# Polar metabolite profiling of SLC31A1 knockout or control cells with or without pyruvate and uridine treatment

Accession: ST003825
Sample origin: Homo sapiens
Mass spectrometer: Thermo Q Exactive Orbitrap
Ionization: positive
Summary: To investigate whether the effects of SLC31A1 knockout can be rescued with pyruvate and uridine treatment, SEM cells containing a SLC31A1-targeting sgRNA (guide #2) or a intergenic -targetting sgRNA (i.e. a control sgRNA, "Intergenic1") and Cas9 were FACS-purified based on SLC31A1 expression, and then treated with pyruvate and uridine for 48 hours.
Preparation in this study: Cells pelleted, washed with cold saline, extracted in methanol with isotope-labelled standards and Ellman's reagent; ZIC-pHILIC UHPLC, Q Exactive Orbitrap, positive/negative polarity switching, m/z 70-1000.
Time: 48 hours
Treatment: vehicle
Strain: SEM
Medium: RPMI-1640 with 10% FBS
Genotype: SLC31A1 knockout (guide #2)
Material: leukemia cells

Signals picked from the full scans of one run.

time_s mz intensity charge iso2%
556 486.144 7.6e4 - -
556 188.092 6.6e4 - -
557 412.040 1.2e5 - -
557 182.165 1.1e5 - -
557 175.071 8.4e4 - -
557 447.111 6.6e4 - -
557 344.107 6.2e4 - -
557 381.101 4.4e4 - -
559 148.012 2.3e5 - -
559 90.091 1.6e5 - -
559 507.113 1.5e5 - -
559 494.149 1.4e5 - -
559 101.060 1.2e5 - -
559 213.160 7.8e4 - -
559 512.160 7.8e4 - -
559 100.076 7.8e4 - -
559 470.113 7.0e4 - -
559 366.101 5.2e4 - -
560 355.067 4.2e5 - -
560 148.068 3.9e5 - -
560 148.050 1.9e5 - -
560 144.077 1.7e5 - -
560 554.132 1.2e5 - -
560 150.076 1.1e5 - -
560 227.114 1.0e5 - -
560 88.112 1.0e5 - -
560 384.113 9.9e4 - -
560 85.052 9.4e4 - -
560 237.108 8.2e4 - -
560 332.077 8.0e4 - -
560 371.040 7.9e4 - -
562 540.156 4.0e5 1 -
562 537.041 2.6e5 - -
562 130.011 2.3e5 - -
562 85.028 2.2e5 - -
562 232.093 1.2e5 - -
562 143.154 1.1e5 - -
562 131.056 1.0e5 - -
562 151.096 9.4e4 - -
562 230.140 9.2e4 - -
